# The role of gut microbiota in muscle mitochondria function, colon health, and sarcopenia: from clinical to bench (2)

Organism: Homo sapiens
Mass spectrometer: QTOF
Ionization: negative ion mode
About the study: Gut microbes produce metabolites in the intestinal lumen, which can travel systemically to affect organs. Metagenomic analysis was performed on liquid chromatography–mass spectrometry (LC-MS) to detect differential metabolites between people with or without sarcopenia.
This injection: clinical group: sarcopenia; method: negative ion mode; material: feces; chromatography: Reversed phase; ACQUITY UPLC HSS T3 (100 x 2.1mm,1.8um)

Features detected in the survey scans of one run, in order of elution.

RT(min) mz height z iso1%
4.39 227.129 3.5e2 - -
4.40 326.050 1.1e3 - -
4.40 225.927 1.0e3 - -
4.40 248.979 9.6e2 - -
4.40 122.894 4.9e2 - -
4.40 341.985 4.0e2 - -
4.40 319.976 3.2e2 - -
4.40 160.106 2.7e2 - -
4.41 245.139 1.7e3 - -
4.41 150.002 1.6e3 - -
4.41 323.975 1.0e3 - -
4.41 168.887 3.9e2 - -
4.42 125.097 8.0e2 - -
4.42 574.145 6.0e2 - -
4.42 530.259 5.7e2 - -
4.42 311.961 5.3e2 - -
4.42 341.196 3.8e2 - -
4.42 313.958 3.6e2 - -
4.43 572.147 1.6e3 - -
4.43 519.235 1.5e3 1 36
4.43 608.123 1.3e3 1 34
4.43 287.165 1.2e3 - -
4.43 115.077 1.0e3 - -
4.43 267.030 8.4e2 - -
4.43 603.207 8.1e2 - -
4.43 541.217 7.8e2 - -
4.43 441.828 6.7e2 - -
4.43 967.524 6.2e2 - -
4.43 439.830 6.2e2 - -
4.43 203.832 5.8e2 - -
4.43 305.176 5.2e2 - -
4.43 597.250 5.0e2 - -
4.43 644.099 4.9e2 - -
4.43 646.097 3.9e2 - -
4.43 173.081 3.8e2 - -
4.43 503.240 3.0e2 - -
4.43 387.073 2.7e2 - -
4.44 568.235 1.2e3 - -
4.44 217.850 4.6e2 - -
4.44 269.153 4.0e2 - -
4.44 536.170 3.8e2 - -
4.44 291.127 1.3e3 - -
4.44 482.285 5.9e2 - -
4.44 305.151 5.1e2 - -
4.45 261.160 7.8e2 - -
4.45 343.212 6.5e2 - -
4.45 337.176 6.1e2 - -
4.46 536.322 1.0e3 - -
4.46 414.122 4.3e2 - -
4.46 183.103 4.1e2 - -
4.46 201.025 2.9e2 - -
4.47 1036.992 2.8e2 - -
4.48 544.238 6.0e2 - -
4.48 334.132 3.3e2 - -
4.48 392.098 1.5e3 - -
4.48 220.115 7.4e2 - -
4.48 327.086 5.8e2 - -
4.48 198.907 4.2e2 - -
4.48 146.058 3.5e2 - -
4.48 467.073 3.5e2 - -
4.49 431.098 1.5e3 - -
4.49 494.092 7.4e2 - -
4.49 390.083 6.6e2 - -
4.49 255.149 6.1e2 - -
4.49 229.108 5.6e2 - -
4.49 280.124 4.2e2 - -
4.49 981.016 4.0e2 - -
4.49 245.895 2.8e2 - -
4.49 181.839 2.6e2 - -
4.50 121.029 1.8e3 - -
4.50 385.154 8.7e2 - -
4.50 273.170 5.8e2 - -
4.50 285.964 4.4e2 - -
4.52 227.128 4.9e2 - -
4.52 215.129 4.3e2 - -
4.52 159.070 4.2e2 - -
4.53 487.236 1.0e3 - -
4.53 201.835 8.6e2 - -
4.53 158.847 4.5e2 - -
4.53 213.113 3.5e2 - -
4.53 503.239 7.4e2 - -
4.53 351.181 4.4e2 - -
4.53 201.025 3.4e2 - -
4.54 530.259 1.5e3 1 30
4.54 170.884 3.9e2 - -
4.54 201.113 3.5e2 - -
4.54 441.145 2.9e2 - -
4.54 119.947 2.8e2 - -
4.54 145.862 2.4e2 - -
4.55 259.816 1.5e3 - -
4.55 283.967 6.4e2 - -
4.56 243.897 5.2e2 - -
4.56 387.108 3.7e2 - -
4.56 254.948 3.0e2 - -
4.57 293.102 5.3e2 - -
4.57 258.819 4.2e2 - -
4.58 412.170 7.2e2 - -
4.58 256.822 4.0e2 - -
4.58 241.107 3.3e2 - -
4.58 416.195 2.6e2 - -
4.58 451.305 5.7e2 - -
4.58 220.846 4.9e2 - -
4.58 268.989 3.9e2 - -
4.58 445.128 3.8e2 - -
4.58 461.184 3.6e2 - -
4.58 509.999 3.4e2 - -
4.58 338.119 3.2e2 - -
4.58 103.920 3.2e2 - -
4.59 572.288 1.1e3 - -
4.59 255.114 1.1e3 - -
4.59 293.034 1.0e3 - -
4.59 281.139 7.6e2 - -
4.59 330.980 3.1e2 - -
4.59 345.227 3.0e2 - -
4.60 297.883 1.5e3 - -
4.60 217.048 1.4e3 - -
4.60 445.063 7.2e2 - -
4.60 299.881 6.1e2 - -
4.60 279.917 5.6e2 - -
4.60 229.144 4.9e2 - -
4.60 355.897 4.6e2 - -
4.60 298.983 4.3e2 - -
4.60 357.894 3.6e2 - -
4.60 418.043 3.5e2 - -
4.60 983.991 3.1e2 - -
4.60 271.964 2.8e2 - -
4.61 220.022 1.7e3 - -
4.61 296.008 1.1e3 - -
4.61 369.065 8.8e2 - -
4.61 193.004 8.3e2 - -
4.61 372.040 7.5e2 - -
4.61 193.074 7.1e2 - -
4.61 445.095 7.0e2 - -
4.61 254.994 6.6e2 - -
4.61 352.176 6.1e2 - -
4.61 437.099 5.7e2 - -
4.61 402.127 5.5e2 - -
4.61 148.077 5.2e2 - -
4.61 395.961 4.0e2 - -
4.61 271.145 4.0e2 - -
4.61 508.001 3.8e2 - -
4.61 119.037 3.1e2 - -
4.61 363.942 2.8e2 - -
4.61 301.964 2.4e2 - -
4.62 415.117 1.6e3 - -
4.62 277.921 7.8e2 - -
4.62 375.108 4.0e2 - -
4.62 339.131 3.4e2 - -
4.62 253.827 3.3e2 - -
4.62 194.999 3.1e2 - -
4.62 377.994 3.1e2 - -
4.62 187.861 2.7e2 - -
4.63 319.929 3.2e2 - -
4.65 621.327 4.5e2 - -
4.65 263.129 3.4e2 - -
4.65 281.248 3.1e2 - -
4.65 198.907 3.1e2 - -
4.66 603.316 7.2e2 - -
4.66 389.090 6.7e2 - -
4.66 331.129 4.9e2 - -
4.67 467.264 1.4e3 - -
4.67 444.166 1.1e3 - -
4.67 255.231 3.9e2 - -
4.67 127.871 3.7e2 - -
4.68 628.104 5.8e2 - -
4.68 630.102 5.8e2 - -
4.68 115.077 5.7e2 - -
4.68 592.129 5.2e2 - -
4.68 241.107 2.8e2 - -
4.68 389.123 8.1e2 - -
4.68 193.816 5.0e2 - -
4.68 469.278 4.4e2 - -
4.69 486.251 7.6e2 - -
4.69 298.072 6.3e2 - -
4.69 243.898 4.5e2 - -
4.69 189.957 3.4e2 - -
4.70 113.989 3.3e2 - -
4.72 245.139 1.3e3 - -
4.72 283.118 1.0e3 - -
4.72 647.259 5.3e2 - -
4.72 461.191 3.3e2 - -
4.73 674.277 9.5e2 1 42
4.73 611.283 6.1e2 - -
4.73 342.098 5.2e2 - -
4.73 340.081 4.8e2 - -
4.73 412.171 4.1e2 - -
4.73 201.113 3.1e2 - -
4.73 545.311 1.3e3 1 39
4.73 689.281 1.0e3 - -
4.73 709.249 7.4e2 - -
4.73 690.246 6.8e2 1 52
4.73 148.077 5.0e2 - -
4.74 445.189 1.2e3 - -
4.74 535.337 1.1e3 - -
4.74 155.108 9.8e2 - -
4.74 623.306 8.4e2 1 38
4.74 333.145 7.9e2 - -
4.74 334.143 4.3e2 - -
4.74 676.290 3.7e2 - -
4.75 415.117 1.2e3 - -
